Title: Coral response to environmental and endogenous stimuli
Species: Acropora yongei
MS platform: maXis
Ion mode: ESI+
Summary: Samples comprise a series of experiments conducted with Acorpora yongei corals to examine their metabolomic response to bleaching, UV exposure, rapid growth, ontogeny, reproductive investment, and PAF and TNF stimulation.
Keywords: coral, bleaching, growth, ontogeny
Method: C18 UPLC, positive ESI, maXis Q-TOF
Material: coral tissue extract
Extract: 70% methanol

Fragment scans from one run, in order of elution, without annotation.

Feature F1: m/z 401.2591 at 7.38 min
| m/z | rel. int. |
|---|---|
| 401.257 | 13 |
| 399.308 | 100 |
| 398.407 | 18 |
| 370.305 | 11 |
| 340.352 | 11 |
| 339.131 | 13 |
| 333.191 | 10 |
| 302.211 | 12 |
| 273.108 | 11 |
| 265.963 | 11 |
| 260.021 | 11 |
| 249.080 | 14 |
| 247.256 | 8 |
| 239.125 | 17 |
| 217.102 | 12 |
| 215.098 | 10 |
| 209.041 | 15 |
| 184.076 | 26 |
| 181.083 | 14 |
| 173.055 | 10 |
| 171.120 | 17 |
| 165.093 | 14 |
| 155.090 | 15 |
| 145.100 | 11 |
| 135.077 | 15 |
| 129.019 | 18 |

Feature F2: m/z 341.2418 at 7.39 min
| m/z | rel. int. |
|---|---|
| 268.210 | 19 |
| 267.210 | 26 |
| 239.181 | 18 |
| 233.149 | 19 |
| 229.044 | 20 |
| 221.150 | 18 |
| 209.127 | 19 |
| 207.118 | 20 |
| 197.106 | 18 |
| 187.116 | 21 |
| 185.131 | 45 |
| 183.115 | 42 |
| 173.133 | 43 |
| 171.125 | 20 |
| 168.114 | 19 |
| 168.090 | 18 |
| 167.087 | 18 |
| 161.131 | 29 |
| 159.114 | 20 |
| 157.098 | 21 |
| 157.062 | 37 |
| 148.085 | 18 |
| 147.118 | 38 |
| 147.079 | 32 |
| 145.099 | 55 |
| 143.084 | 33 |
| 135.116 | 19 |
| 133.103 | 20 |
| 129.072 | 26 |
| 128.060 | 25 |
| 121.100 | 25 |
| 119.083 | 100 |
| 117.069 | 34 |
| 107.086 | 41 |
| 105.090 | 23 |
| 105.071 | 20 |

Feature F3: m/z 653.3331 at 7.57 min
| m/z | rel. int. |
|---|---|
| 636.341 | 40 |
| 635.344 | 76 |
| 609.373 | 79 |
| 597.398 | 50 |
| 597.365 | 38 |
| 595.351 | 34 |
| 594.335 | 72 |
| 593.321 | 52 |
| 576.317 | 39 |
| 575.328 | 76 |
| 561.270 | 72 |
| 558.309 | 33 |
| 549.319 | 33 |
| 535.321 | 40 |
| 531.315 | 46 |
| 518.266 | 43 |
| 504.258 | 44 |
| 493.267 | 37 |
| 473.350 | 40 |
| 437.301 | 34 |
| 397.241 | 37 |
| 360.211 | 39 |
| 359.204 | 38 |
| 344.231 | 41 |
| 329.197 | 35 |
| 321.108 | 40 |
| 312.186 | 43 |
| 294.956 | 42 |
| 294.150 | 35 |
| 288.813 | 34 |
| 287.094 | 33 |
| 211.147 | 46 |
| 207.107 | 43 |
| 199.140 | 38 |
| 184.071 | 100 |
| 163.072 | 40 |

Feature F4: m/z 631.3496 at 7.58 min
| m/z | rel. int. |
|---|---|
| 553.330 | 96 |
| 504.285 | 50 |
| 411.222 | 55 |
| 336.206 | 51 |
| 325.154 | 55 |
| 321.051 | 53 |
| 319.214 | 82 |
| 314.901 | 60 |
| 308.874 | 61 |
| 294.147 | 49 |
| 291.222 | 50 |
| 283.155 | 48 |
| 275.238 | 54 |
| 269.160 | 50 |
| 268.143 | 54 |
| 262.186 | 58 |
| 262.125 | 55 |
| 249.138 | 52 |
| 241.158 | 50 |
| 226.951 | 79 |
| 226.132 | 49 |
| 225.155 | 53 |
| 217.114 | 61 |
| 207.990 | 58 |
| 202.142 | 52 |
| 197.130 | 50 |
| 196.126 | 75 |
| 184.126 | 57 |
| 184.099 | 55 |
| 181.138 | 84 |
| 175.116 | 100 |
| 149.092 | 51 |
| 148.120 | 59 |
| 123.116 | 58 |
| 123.046 | 50 |
| 121.102 | 58 |

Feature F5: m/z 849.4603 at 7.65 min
| m/z | rel. int. |
|---|---|
| 849.472 | 100 |
| 847.567 | 6 |
| 846.843 | 6 |
| 846.582 | 7 |
| 813.490 | 7 |
| 791.498 | 7 |
| 787.471 | 6 |
| 754.735 | 6 |
| 685.396 | 7 |
| 644.849 | 8 |
| 641.956 | 7 |
| 619.337 | 7 |
| 581.146 | 9 |
| 518.283 | 6 |
| 516.264 | 7 |
| 515.206 | 10 |
| 509.876 | 6 |
| 489.877 | 8 |
| 446.895 | 7 |
| 438.900 | 6 |
| 420.877 | 6 |
| 414.783 | 6 |
| 412.864 | 9 |
| 411.793 | 7 |
| 376.261 | 8 |
| 372.894 | 7 |
| 356.904 | 10 |
| 310.923 | 10 |
| 282.970 | 6 |
| 254.144 | 9 |
| 239.159 | 8 |
| 239.100 | 6 |
| 223.140 | 11 |
| 184.079 | 6 |
| 145.064 | 8 |
| 129.988 | 11 |

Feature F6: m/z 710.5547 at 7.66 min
| m/z | rel. int. |
|---|---|
| 707.503 | 18 |
| 654.369 | 15 |
| 644.202 | 10 |
| 580.935 | 11 |
| 579.228 | 14 |
| 475.271 | 12 |
| 462.836 | 11 |
| 459.840 | 13 |
| 457.232 | 11 |
| 433.372 | 9 |
| 415.270 | 13 |
| 396.234 | 10 |
| 383.269 | 11 |
| 381.350 | 13 |
| 381.238 | 16 |
| 380.329 | 14 |
| 380.230 | 17 |
| 379.338 | 17 |
| 379.229 | 36 |
| 378.375 | 13 |
| 378.332 | 75 |
| 373.209 | 10 |
| 371.163 | 14 |
| 370.293 | 13 |
| 358.230 | 14 |
| 356.227 | 55 |
| 355.223 | 100 |
| 353.212 | 11 |
| 351.169 | 13 |
| 335.203 | 13 |
| 330.906 | 10 |
| 271.057 | 10 |
| 226.953 | 12 |
| 205.004 | 15 |
| 184.071 | 35 |
| 158.968 | 13 |

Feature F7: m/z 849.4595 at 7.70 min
| m/z | rel. int. |
|---|---|
| 847.571 | 44 |
| 846.567 | 53 |
| 846.532 | 48 |
| 827.506 | 43 |
| 820.491 | 39 |
| 796.550 | 49 |
| 791.430 | 43 |
| 732.491 | 38 |
| 729.929 | 48 |
| 715.287 | 39 |
| 650.825 | 46 |
| 649.435 | 39 |
| 635.337 | 57 |
| 634.404 | 40 |
| 629.836 | 48 |
| 626.405 | 57 |
| 610.120 | 49 |
| 592.406 | 46 |
| 580.407 | 46 |
| 536.347 | 40 |
| 508.883 | 45 |
| 474.256 | 40 |
| 444.857 | 56 |
| 440.890 | 65 |
| 382.918 | 41 |
| 357.722 | 39 |
| 356.229 | 62 |
| 349.184 | 76 |
| 288.923 | 48 |
| 273.144 | 51 |
| 243.953 | 46 |
| 233.827 | 44 |
| 226.951 | 57 |
| 215.142 | 41 |
| 200.952 | 41 |
| 184.072 | 100 |

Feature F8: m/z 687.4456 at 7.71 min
| m/z | rel. int. |
|---|---|
| 672.814 | 12 |
| 668.155 | 12 |
| 653.478 | 11 |
| 626.320 | 11 |
| 545.995 | 13 |
| 486.811 | 16 |
| 445.260 | 17 |
| 435.288 | 14 |
| 429.152 | 20 |
| 415.180 | 15 |
| 401.181 | 16 |
| 398.896 | 12 |
| 359.263 | 20 |
| 357.248 | 11 |
| 356.224 | 25 |
| 355.223 | 100 |
| 351.408 | 12 |
| 346.900 | 19 |
| 334.893 | 15 |
| 330.913 | 14 |
| 329.113 | 14 |
| 321.129 | 17 |
| 300.919 | 17 |
| 297.171 | 22 |
| 288.933 | 15 |
| 276.937 | 16 |
| 262.922 | 16 |
| 229.062 | 20 |
| 226.955 | 15 |
| 216.923 | 17 |
| 207.100 | 16 |
| 184.071 | 32 |
| 169.046 | 19 |
| 163.071 | 15 |
| 158.962 | 34 |
| 145.102 | 17 |

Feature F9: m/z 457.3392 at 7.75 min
| m/z | rel. int. |
|---|---|
| 454.945 | 41 |
| 454.198 | 27 |
| 375.176 | 24 |
| 342.268 | 63 |
| 331.210 | 58 |
| 300.056 | 42 |
| 293.082 | 35 |
| 285.110 | 54 |
| 279.097 | 41 |
| 276.923 | 42 |
| 249.071 | 69 |
| 222.950 | 100 |
| 184.076 | 61 |
| 180.955 | 73 |

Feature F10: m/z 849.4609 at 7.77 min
| m/z | rel. int. |
|---|---|
| 847.549 | 43 |
| 847.462 | 33 |
| 846.577 | 61 |
| 846.515 | 31 |
| 807.376 | 31 |
| 793.484 | 30 |
| 790.412 | 35 |
| 760.218 | 26 |
| 727.737 | 30 |
| 699.330 | 24 |
| 655.801 | 38 |
| 610.155 | 31 |
| 591.400 | 28 |
| 586.676 | 25 |
| 582.797 | 30 |
| 582.240 | 40 |
| 577.075 | 24 |
| 575.279 | 24 |
| 556.273 | 26 |
| 543.306 | 29 |
| 540.878 | 35 |
| 518.278 | 35 |
| 517.289 | 33 |
| 515.852 | 27 |
| 515.247 | 26 |
| 491.102 | 30 |
| 446.882 | 47 |
| 440.870 | 79 |
| 430.985 | 44 |
| 427.237 | 35 |
| 424.912 | 25 |
| 372.902 | 43 |
| 248.064 | 35 |
| 244.939 | 41 |
| 226.951 | 46 |
| 184.071 | 100 |

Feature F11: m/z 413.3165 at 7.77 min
| m/z | rel. int. |
|---|---|
| 413.320 | 100 |
| 393.229 | 12 |
| 376.821 | 14 |
| 371.171 | 12 |
| 367.377 | 11 |
| 367.202 | 12 |
| 360.199 | 8 |
| 320.348 | 7 |
| 313.264 | 13 |
| 313.209 | 16 |
| 303.122 | 13 |
| 257.148 | 13 |
| 227.072 | 13 |
| 205.081 | 6 |
| 184.077 | 10 |
| 175.954 | 11 |
| 162.995 | 10 |
| 157.988 | 8 |
| 156.155 | 11 |
| 150.124 | 11 |
| 133.104 | 15 |

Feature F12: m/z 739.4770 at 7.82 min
| m/z | rel. int. |
|---|---|
| 737.597 | 5 |
| 679.382 | 7 |
| 514.972 | 9 |
| 490.856 | 11 |
| 464.860 | 9 |
| 459.205 | 7 |
| 455.027 | 6 |
| 436.095 | 11 |
| 430.267 | 7 |
| 429.298 | 6 |
| 408.208 | 7 |
| 407.203 | 8 |
| 398.889 | 10 |
| 387.156 | 9 |
| 384.763 | 9 |
| 384.248 | 8 |
| 383.304 | 9 |
| 383.245 | 16 |
| 382.323 | 7 |
| 382.242 | 33 |
| 381.852 | 5 |
| 381.239 | 100 |
| 380.302 | 11 |
| 380.215 | 6 |
| 378.322 | 5 |
| 376.327 | 9 |
| 368.886 | 7 |
| 343.127 | 6 |
| 333.243 | 9 |
| 330.898 | 8 |
| 288.927 | 7 |
| 265.964 | 7 |
| 262.912 | 10 |
| 244.983 | 9 |
| 226.952 | 8 |
| 158.964 | 8 |

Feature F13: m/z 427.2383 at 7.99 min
| m/z | rel. int. |
|---|---|
| 425.293 | 31 |
| 425.204 | 13 |
| 411.265 | 8 |
| 407.190 | 7 |
| 403.105 | 6 |
| 401.776 | 7 |
| 398.913 | 5 |
| 397.435 | 5 |
| 395.252 | 14 |
| 394.246 | 19 |
| 393.344 | 13 |
| 393.239 | 100 |
| 371.305 | 21 |
| 371.141 | 8 |
| 349.266 | 14 |
| 345.272 | 12 |
| 343.238 | 13 |
| 315.120 | 16 |
| 302.087 | 6 |
| 301.136 | 16 |
| 295.086 | 13 |
| 289.144 | 12 |
| 277.143 | 14 |
| 269.127 | 9 |
| 254.928 | 10 |
| 229.156 | 14 |
| 220.931 | 18 |
| 217.243 | 12 |
| 190.016 | 13 |
| 189.026 | 17 |
| 170.998 | 17 |
| 162.107 | 11 |
| 158.968 | 14 |
| 127.113 | 18 |
| 104.108 | 18 |

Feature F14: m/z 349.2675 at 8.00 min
| m/z | rel. int. |
|---|---|
| 349.272 | 13 |
| 331.267 | 9 |
| 307.225 | 17 |
| 306.214 | 9 |
| 294.214 | 14 |
| 293.211 | 84 |
| 276.209 | 7 |
| 275.196 | 16 |
| 251.195 | 17 |
| 246.190 | 7 |
| 233.189 | 11 |
| 213.153 | 7 |
| 185.126 | 7 |
| 180.148 | 9 |
| 179.146 | 31 |
| 175.116 | 8 |
| 165.124 | 8 |
| 163.115 | 7 |
| 151.110 | 8 |
| 149.132 | 8 |
| 149.094 | 7 |
| 147.118 | 13 |
| 146.106 | 7 |
| 137.095 | 24 |
| 135.119 | 9 |
| 135.080 | 12 |
| 133.107 | 17 |
| 132.089 | 8 |
| 124.084 | 18 |
| 123.081 | 100 |
| 120.090 | 8 |
| 119.043 | 7 |
| 113.060 | 8 |
| 109.064 | 25 |
| 92.057 | 7 |
| 91.075 | 7 |

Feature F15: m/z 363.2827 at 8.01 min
| m/z | rel. int. |
|---|---|
| 331.259 | 6 |
| 193.160 | 4 |
| 192.154 | 7 |
| 180.145 | 15 |
| 179.143 | 100 |
| 177.116 | 4 |
| 175.154 | 4 |
| 173.138 | 6 |
| 159.117 | 4 |
| 158.963 | 11 |
| 148.122 | 4 |
| 136.124 | 5 |
| 135.078 | 5 |
| 133.100 | 11 |
| 131.080 | 7 |
| 123.117 | 4 |
| 123.081 | 11 |
| 109.064 | 9 |
| 107.084 | 8 |
| 95.085 | 8 |

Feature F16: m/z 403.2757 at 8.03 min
| m/z | rel. int. |
|---|---|
| 387.283 | 7 |
| 386.274 | 32 |
| 385.269 | 100 |
| 385.094 | 8 |
| 378.329 | 5 |
| 364.289 | 10 |
| 363.289 | 22 |
| 340.371 | 5 |
| 332.265 | 7 |
| 321.286 | 5 |
| 321.115 | 5 |
| 319.263 | 5 |
| 307.230 | 6 |
| 277.112 | 5 |
| 274.139 | 7 |
| 273.141 | 18 |
| 268.899 | 5 |
| 259.172 | 6 |
| 246.868 | 6 |
| 224.924 | 5 |
| 224.161 | 5 |
| 224.063 | 5 |
| 222.199 | 5 |
| 210.099 | 9 |
| 203.142 | 7 |
| 201.017 | 5 |
| 200.952 | 6 |
| 192.103 | 5 |
| 190.158 | 5 |
| 186.132 | 7 |
| 179.990 | 4 |
| 179.137 | 5 |
| 169.098 | 8 |
| 147.113 | 7 |
| 133.092 | 7 |
| 123.083 | 5 |

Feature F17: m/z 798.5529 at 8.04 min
| m/z | rel. int. |
|---|---|
| 796.544 | 7 |
| 794.552 | 9 |
| 793.458 | 7 |
| 781.558 | 9 |
| 764.546 | 9 |
| 762.634 | 7 |
| 762.539 | 17 |
| 566.885 | 7 |
| 480.335 | 10 |
| 424.880 | 7 |
| 422.213 | 9 |
| 421.251 | 14 |
| 420.262 | 13 |
| 420.171 | 8 |
| 419.253 | 18 |
| 419.160 | 10 |
| 418.871 | 11 |
| 417.268 | 8 |
| 417.238 | 8 |
| 416.325 | 10 |
| 415.290 | 8 |
| 404.893 | 7 |
| 404.288 | 8 |
| 403.286 | 13 |
| 395.905 | 9 |
| 385.297 | 7 |
| 372.840 | 7 |
| 363.280 | 8 |
| 311.246 | 8 |
| 289.106 | 10 |
| 255.758 | 7 |
| 253.130 | 9 |
| 226.948 | 20 |
| 186.085 | 11 |
| 185.078 | 18 |
| 184.073 | 100 |

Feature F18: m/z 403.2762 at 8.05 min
| m/z | rel. int. |
|---|---|
| 403.278 | 63 |
| 387.278 | 10 |
| 386.744 | 5 |
| 386.317 | 8 |
| 386.276 | 34 |
| 386.001 | 7 |
| 385.271 | 100 |
| 381.257 | 5 |
| 364.291 | 10 |
| 364.078 | 5 |
| 363.861 | 6 |
| 363.290 | 43 |
| 357.244 | 6 |
| 343.263 | 5 |
| 334.336 | 5 |
| 308.228 | 7 |
| 307.230 | 15 |
| 295.226 | 6 |
| 275.204 | 6 |
| 273.145 | 5 |
| 229.074 | 6 |
| 203.096 | 5 |
| 187.110 | 6 |
| 180.148 | 4 |
| 179.137 | 6 |
| 165.162 | 8 |
| 147.113 | 8 |
| 109.059 | 5 |

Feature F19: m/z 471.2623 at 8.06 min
| m/z | rel. int. |
|---|---|
| 468.247 | 15 |
| 452.339 | 15 |
| 424.150 | 13 |
| 407.275 | 13 |
| 405.293 | 8 |
| 404.276 | 21 |
| 403.284 | 49 |
| 388.817 | 11 |
| 387.292 | 15 |
| 386.270 | 21 |
| 385.270 | 100 |
| 381.343 | 7 |
| 363.288 | 12 |
| 325.129 | 14 |
| 309.167 | 12 |
| 300.167 | 10 |
| 283.044 | 9 |
| 279.899 | 12 |
| 265.931 | 10 |
| 251.133 | 13 |
| 249.147 | 17 |
| 240.876 | 11 |
| 232.048 | 14 |
| 208.124 | 7 |
| 206.208 | 7 |
| 205.808 | 8 |
| 204.002 | 18 |
| 200.949 | 14 |
| 174.998 | 12 |
| 161.133 | 15 |
| 139.108 | 11 |

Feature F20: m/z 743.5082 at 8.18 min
| m/z | rel. int. |
|---|---|
| 706.872 | 7 |
| 675.440 | 4 |
| 660.954 | 4 |
| 659.291 | 5 |
| 510.866 | 5 |
| 483.367 | 4 |
| 472.923 | 4 |
| 472.893 | 5 |
| 385.262 | 8 |
| 384.259 | 31 |
| 384.093 | 6 |
| 383.440 | 5 |
| 383.256 | 100 |
| 381.234 | 5 |
| 336.925 | 15 |
| 332.240 | 4 |
| 326.908 | 7 |
| 294.932 | 5 |
| 262.144 | 5 |
| 252.877 | 7 |
| 242.966 | 7 |
| 226.951 | 21 |
| 200.957 | 8 |

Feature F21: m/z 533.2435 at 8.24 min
| m/z | rel. int. |
|---|---|
| 533.248 | 100 |
| 531.366 | 25 |
| 530.413 | 12 |
| 518.241 | 11 |
| 516.247 | 22 |
| 515.240 | 89 |
| 506.261 | 15 |
| 505.257 | 10 |
| 504.251 | 13 |
| 501.369 | 17 |
| 499.325 | 20 |
| 490.229 | 12 |
| 489.260 | 17 |
| 489.211 | 14 |
| 487.246 | 19 |
| 487.197 | 12 |
| 448.187 | 15 |
| 431.312 | 16 |
| 426.867 | 15 |
| 413.244 | 10 |
| 386.117 | 15 |
| 371.147 | 12 |
| 345.286 | 15 |
| 330.895 | 13 |
| 275.088 | 24 |
| 266.187 | 26 |
| 263.066 | 12 |
| 262.927 | 10 |
| 249.190 | 11 |
| 211.092 | 10 |
| 207.132 | 12 |
| 203.105 | 19 |
| 200.946 | 20 |
| 181.089 | 11 |
| 158.964 | 15 |
| 133.065 | 14 |

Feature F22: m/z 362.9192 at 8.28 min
| m/z | rel. int. |
|---|---|
| 361.241 | 100 |
| 359.128 | 20 |
| 335.214 | 31 |
| 331.264 | 19 |
| 323.287 | 43 |
| 323.215 | 32 |
| 320.156 | 34 |
| 307.228 | 37 |
| 305.191 | 38 |
| 303.261 | 31 |
| 303.122 | 36 |
| 301.095 | 46 |
| 255.094 | 26 |
| 249.181 | 34 |
| 231.057 | 34 |
| 226.956 | 39 |
| 224.951 | 27 |
| 205.078 | 22 |
| 190.979 | 37 |
| 179.145 | 38 |
| 177.089 | 19 |
| 159.968 | 28 |
| 158.965 | 99 |
| 139.150 | 39 |
| 109.101 | 49 |

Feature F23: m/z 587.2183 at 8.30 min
| m/z | rel. int. |
|---|---|
| 577.377 | 27 |
| 573.344 | 21 |
| 570.440 | 17 |
| 560.639 | 20 |
| 559.240 | 27 |
| 556.200 | 26 |
| 545.257 | 17 |
| 544.230 | 100 |
| 543.240 | 53 |
| 541.240 | 20 |
| 529.361 | 31 |
| 529.225 | 27 |
| 528.223 | 39 |
| 527.217 | 25 |
| 511.415 | 29 |
| 511.201 | 79 |
| 496.179 | 30 |
| 486.220 | 28 |
| 484.212 | 28 |
| 483.221 | 26 |
| 482.243 | 21 |
| 477.348 | 20 |
| 436.253 | 16 |
| 387.297 | 20 |
| 383.211 | 26 |
| 379.282 | 35 |
| 377.270 | 20 |
| 329.247 | 16 |
| 314.944 | 39 |
| 311.921 | 24 |
| 301.208 | 48 |
| 285.111 | 23 |
| 244.934 | 13 |
| 236.952 | 23 |
| 227.947 | 23 |
| 226.947 | 32 |

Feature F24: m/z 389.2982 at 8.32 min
| m/z | rel. int. |
|---|---|
| 389.295 | 22 |
| 347.261 | 12 |
| 333.239 | 18 |
| 315.229 | 13 |
| 256.207 | 18 |
| 219.175 | 14 |
| 205.156 | 16 |
| 194.161 | 13 |
| 192.152 | 16 |
| 191.141 | 14 |
| 189.160 | 14 |
| 180.141 | 15 |
| 179.142 | 100 |
| 177.133 | 22 |
| 175.156 | 17 |
| 173.133 | 17 |
| 171.113 | 13 |
| 163.111 | 13 |
| 162.140 | 15 |
| 149.129 | 29 |
| 148.119 | 14 |
| 145.098 | 14 |
| 137.134 | 14 |
| 137.095 | 18 |
| 135.079 | 39 |
| 131.080 | 14 |
| 123.080 | 54 |
| 121.069 | 14 |
| 120.096 | 18 |
| 119.088 | 16 |
| 110.069 | 15 |
| 109.100 | 15 |
| 109.065 | 16 |
| 107.085 | 13 |
| 105.070 | 28 |
| 101.058 | 12 |

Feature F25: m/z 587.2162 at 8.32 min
| m/z | rel. int. |
|---|---|
| 585.375 | 47 |
| 584.870 | 43 |
| 544.247 | 31 |
| 543.232 | 100 |
| 529.214 | 36 |
| 528.211 | 32 |
| 527.217 | 89 |
| 512.227 | 37 |
| 511.204 | 43 |
| 500.216 | 36 |
| 485.272 | 45 |
| 484.216 | 60 |
| 482.243 | 52 |
| 459.188 | 54 |
| 457.241 | 45 |
| 413.322 | 51 |
| 411.293 | 44 |
| 409.322 | 47 |
| 385.169 | 35 |
| 382.957 | 45 |
| 347.250 | 43 |
| 328.139 | 39 |
| 320.901 | 31 |
| 311.140 | 46 |
| 309.115 | 32 |
| 301.216 | 43 |
| 289.208 | 40 |
| 279.117 | 49 |
| 278.914 | 31 |
| 241.965 | 32 |
| 226.956 | 30 |
| 206.145 | 60 |
| 200.947 | 60 |
| 158.961 | 66 |
| 129.986 | 36 |
| 123.939 | 44 |

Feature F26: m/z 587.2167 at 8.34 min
| m/z | rel. int. |
|---|---|
| 585.505 | 27 |
| 585.424 | 34 |
| 544.202 | 18 |
| 543.235 | 26 |
| 528.207 | 31 |
| 527.233 | 33 |
| 527.196 | 100 |
| 524.900 | 29 |
| 514.213 | 33 |
| 512.180 | 33 |
| 511.217 | 28 |
| 501.232 | 31 |
| 500.216 | 46 |
| 495.208 | 46 |
| 485.925 | 19 |
| 484.224 | 26 |
| 483.235 | 36 |
| 483.205 | 40 |
| 482.225 | 32 |
| 439.309 | 31 |
| 398.896 | 25 |
| 347.153 | 37 |
| 344.880 | 49 |
| 336.918 | 39 |
| 330.903 | 20 |
| 243.941 | 42 |
| 226.950 | 42 |
| 221.156 | 25 |
| 200.956 | 40 |
| 170.169 | 15 |

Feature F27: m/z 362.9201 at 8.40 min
| m/z | rel. int. |
|---|---|
| 361.316 | 60 |
| 361.245 | 61 |
| 361.156 | 21 |
| 345.235 | 20 |
| 343.178 | 18 |
| 339.256 | 25 |
| 339.224 | 20 |
| 331.253 | 21 |
| 329.207 | 27 |
| 319.121 | 19 |
| 308.237 | 15 |
| 307.225 | 14 |
| 307.134 | 14 |
| 293.140 | 18 |
| 260.854 | 16 |
| 237.939 | 17 |
| 234.083 | 23 |
| 233.195 | 16 |
| 232.078 | 16 |
| 230.065 | 30 |
| 227.958 | 19 |
| 226.951 | 32 |
| 225.065 | 22 |
| 220.931 | 16 |
| 217.088 | 13 |
| 205.951 | 20 |
| 189.152 | 18 |
| 179.142 | 20 |
| 161.164 | 21 |
| 161.093 | 19 |
| 159.978 | 18 |
| 158.964 | 100 |
| 149.129 | 22 |
| 122.979 | 20 |
| 109.102 | 19 |
| 90.978 | 26 |

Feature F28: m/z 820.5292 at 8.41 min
| m/z | rel. int. |
|---|---|
| 817.607 | 30 |
| 817.575 | 23 |
| 816.579 | 23 |
| 765.958 | 24 |
| 763.466 | 42 |
| 762.486 | 56 |
| 761.553 | 40 |
| 761.472 | 100 |
| 761.366 | 33 |
| 759.544 | 39 |
| 691.166 | 26 |
| 638.513 | 23 |
| 638.462 | 28 |
| 637.487 | 66 |
| 629.453 | 22 |
| 625.445 | 22 |
| 609.762 | 22 |
| 548.845 | 24 |
| 465.873 | 24 |
| 463.887 | 23 |
| 463.192 | 22 |
| 431.861 | 23 |
| 430.919 | 23 |
| 406.958 | 23 |
| 404.917 | 35 |
| 402.238 | 27 |
| 381.187 | 36 |
| 339.300 | 28 |
| 336.918 | 27 |
| 292.916 | 27 |
| 224.096 | 22 |
| 209.116 | 30 |
| 184.069 | 33 |
| 164.023 | 31 |
| 158.965 | 31 |
| 133.079 | 22 |

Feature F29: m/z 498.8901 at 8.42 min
| m/z | rel. int. |
|---|---|
| 497.279 | 12 |
| 496.320 | 14 |
| 479.337 | 17 |
| 453.292 | 15 |
| 431.188 | 12 |
| 429.305 | 10 |
| 423.237 | 10 |
| 411.281 | 10 |
| 389.198 | 10 |
| 361.663 | 17 |
| 361.160 | 22 |
| 353.167 | 8 |
| 346.330 | 10 |
| 341.235 | 22 |
| 341.185 | 15 |
| 331.160 | 17 |
| 314.146 | 14 |
| 313.138 | 12 |
| 296.942 | 11 |
| 294.961 | 19 |
| 294.948 | 10 |
| 294.942 | 12 |
| 239.168 | 17 |
| 230.931 | 12 |
| 226.983 | 6 |
| 226.950 | 100 |
| 186.996 | 15 |
| 176.975 | 16 |
| 158.962 | 43 |
| 127.044 | 18 |
| 101.028 | 13 |
| 98.030 | 18 |
| 90.976 | 8 |

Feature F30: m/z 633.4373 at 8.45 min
| m/z | rel. int. |
|---|---|
| 575.417 | 16 |
| 443.373 | 20 |
| 434.036 | 15 |
| 416.890 | 14 |
| 375.300 | 15 |
| 367.244 | 15 |
| 365.237 | 17 |
| 359.261 | 34 |
| 357.166 | 14 |
| 347.239 | 14 |
| 324.240 | 16 |
| 303.226 | 18 |
| 297.172 | 17 |
| 296.246 | 20 |
| 295.240 | 19 |
| 293.209 | 16 |
| 292.940 | 18 |
| 288.880 | 15 |
| 285.222 | 20 |
| 281.193 | 15 |
| 273.181 | 15 |
| 269.219 | 20 |
| 267.211 | 16 |
| 257.186 | 17 |
| 251.164 | 16 |
| 235.169 | 16 |
| 226.952 | 100 |
| 215.183 | 15 |
| 202.170 | 13 |
| 197.129 | 17 |
| 161.136 | 22 |
| 158.964 | 29 |
| 135.003 | 15 |
| 123.114 | 15 |
| 119.087 | 21 |
| 110.104 | 14 |

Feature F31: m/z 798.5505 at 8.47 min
| m/z | rel. int. |
|---|---|
| 780.544 | 6 |
| 468.893 | 5 |
| 294.938 | 4 |
| 264.194 | 4 |
| 226.949 | 5 |
| 202.170 | 4 |
| 185.078 | 15 |
| 184.072 | 100 |
| 98.982 | 4 |

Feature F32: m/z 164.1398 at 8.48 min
| m/z | rel. int. |
|---|---|
| 164.143 | 32 |
| 149.119 | 11 |
| 148.110 | 15 |
| 147.104 | 12 |
| 136.108 | 21 |
| 135.104 | 100 |
| 134.099 | 41 |
| 120.079 | 33 |
| 115.049 | 14 |
| 107.075 | 15 |
| 106.064 | 15 |

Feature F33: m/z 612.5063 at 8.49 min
| m/z | rel. int. |
|---|---|
| 610.352 | 38 |
| 609.679 | 38 |
| 608.294 | 56 |
| 575.800 | 46 |
| 540.323 | 32 |
| 534.878 | 35 |
| 414.849 | 37 |
| 408.891 | 39 |
| 388.861 | 32 |
| 380.892 | 40 |
| 366.897 | 60 |
| 352.199 | 32 |
| 336.932 | 35 |
| 301.178 | 39 |
| 298.208 | 61 |
| 297.206 | 100 |
| 295.202 | 32 |
| 295.127 | 61 |
| 291.144 | 35 |
| 275.204 | 42 |
| 273.046 | 42 |
| 243.140 | 48 |
| 240.237 | 40 |
| 239.235 | 46 |
| 226.951 | 49 |
| 201.955 | 39 |
| 200.953 | 65 |
| 195.176 | 72 |
| 191.886 | 31 |
| 184.133 | 34 |
| 177.163 | 37 |
| 173.039 | 61 |
| 167.145 | 42 |
| 158.963 | 47 |
| 153.162 | 52 |
| 136.115 | 39 |

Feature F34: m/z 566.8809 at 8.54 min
| m/z | rel. int. |
|---|---|
| 565.327 | 12 |
| 565.270 | 15 |
| 565.237 | 13 |
| 564.608 | 7 |
| 564.300 | 13 |
| 505.370 | 12 |
| 458.846 | 6 |
| 433.293 | 14 |
| 433.206 | 12 |
| 431.911 | 4 |
| 394.216 | 15 |
| 364.932 | 10 |
| 363.944 | 19 |
| 362.929 | 26 |
| 342.091 | 5 |
| 314.915 | 16 |
| 302.893 | 15 |
| 294.940 | 12 |
| 227.951 | 16 |
| 226.951 | 100 |
| 209.087 | 5 |
| 158.966 | 12 |

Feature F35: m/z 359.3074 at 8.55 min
| m/z | rel. int. |
|---|---|
| 357.161 | 52 |
| 323.186 | 43 |
| 313.187 | 85 |
| 299.798 | 52 |
| 296.294 | 65 |
| 269.130 | 88 |
| 240.049 | 60 |
| 233.086 | 85 |
| 223.923 | 27 |
| 220.928 | 100 |
| 216.100 | 100 |
| 215.101 | 73 |
| 171.042 | 65 |
| 122.979 | 65 |
| 95.085 | 85 |

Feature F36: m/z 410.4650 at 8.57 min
| m/z | rel. int. |
|---|---|
| 410.471 | 100 |
| 391.286 | 4 |
| 377.184 | 5 |
| 310.134 | 5 |
| 306.130 | 4 |
| 293.205 | 4 |
| 262.218 | 6 |
| 242.281 | 8 |
| 186.219 | 8 |
| 184.075 | 10 |
| 165.126 | 5 |
| 132.098 | 10 |
| 90.979 | 9 |

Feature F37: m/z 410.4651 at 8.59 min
| m/z | rel. int. |
|---|---|
| 408.384 | 58 |
| 407.134 | 40 |
| 405.830 | 35 |
| 242.284 | 79 |
| 215.244 | 52 |
| 214.250 | 82 |
| 206.148 | 68 |
| 186.225 | 100 |
| 184.890 | 63 |
| 184.074 | 97 |
| 163.013 | 66 |
| 150.991 | 71 |

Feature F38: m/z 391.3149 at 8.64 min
| m/z | rel. int. |
|---|---|
| 391.320 | 28 |
| 359.294 | 12 |
| 335.258 | 20 |
| 335.152 | 14 |
| 321.236 | 12 |
| 317.250 | 12 |
| 277.209 | 17 |
| 273.141 | 17 |
| 266.044 | 12 |
| 251.101 | 18 |
| 231.206 | 14 |
| 226.947 | 16 |
| 221.191 | 16 |
| 206.168 | 12 |
| 194.933 | 12 |
| 193.155 | 13 |
| 184.071 | 12 |
| 180.143 | 22 |
| 179.143 | 100 |
| 177.158 | 14 |
| 177.123 | 17 |
| 176.144 | 17 |
| 165.126 | 17 |
| 162.952 | 14 |
| 161.131 | 22 |
| 149.022 | 18 |
| 137.136 | 20 |
| 137.093 | 18 |
| 135.078 | 19 |
| 129.071 | 12 |
| 123.082 | 29 |
| 121.102 | 21 |
| 120.083 | 14 |
| 107.084 | 15 |
| 97.067 | 21 |
| 95.089 | 17 |

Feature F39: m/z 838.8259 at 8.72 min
| m/z | rel. int. |
|---|---|
| 836.524 | 12 |
| 836.473 | 11 |
| 834.752 | 18 |
| 810.681 | 11 |
| 779.521 | 12 |
| 700.567 | 15 |
| 686.834 | 12 |
| 685.812 | 10 |
| 653.412 | 10 |
| 650.861 | 10 |
| 608.872 | 12 |
| 566.871 | 20 |
| 563.870 | 11 |
| 559.874 | 10 |
| 520.831 | 17 |
| 507.129 | 10 |
| 498.909 | 21 |
| 498.814 | 12 |
| 477.338 | 12 |
| 473.272 | 10 |
| 430.911 | 100 |
| 425.901 | 11 |
| 418.936 | 12 |
| 397.192 | 14 |
| 363.940 | 14 |
| 362.925 | 26 |
| 336.932 | 15 |
| 294.935 | 11 |
| 288.916 | 15 |
| 269.953 | 14 |
| 265.959 | 14 |
| 227.964 | 15 |
| 226.953 | 22 |
| 184.087 | 17 |
| 158.962 | 14 |
| 123.078 | 18 |

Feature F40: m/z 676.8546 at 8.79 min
| m/z | rel. int. |
|---|---|
| 642.057 | 8 |
| 614.434 | 8 |
| 576.879 | 10 |
| 539.513 | 8 |
| 538.991 | 7 |
| 479.275 | 8 |
| 475.245 | 7 |
| 472.906 | 7 |
| 463.149 | 7 |
| 441.886 | 7 |
| 430.906 | 8 |
| 418.863 | 8 |
| 410.462 | 8 |
| 404.912 | 25 |
| 394.864 | 7 |
| 393.284 | 9 |
| 385.231 | 9 |
| 381.074 | 7 |
| 368.897 | 7 |
| 362.926 | 10 |
| 339.897 | 7 |
| 336.926 | 44 |
| 298.885 | 9 |
| 294.956 | 13 |
| 271.899 | 8 |
| 268.951 | 8 |
| 265.959 | 11 |
| 242.925 | 10 |
| 226.953 | 18 |
| 214.943 | 7 |
| 202.949 | 8 |
| 201.942 | 11 |
| 200.992 | 11 |
| 200.951 | 100 |
| 194.108 | 7 |
| 113.111 | 7 |
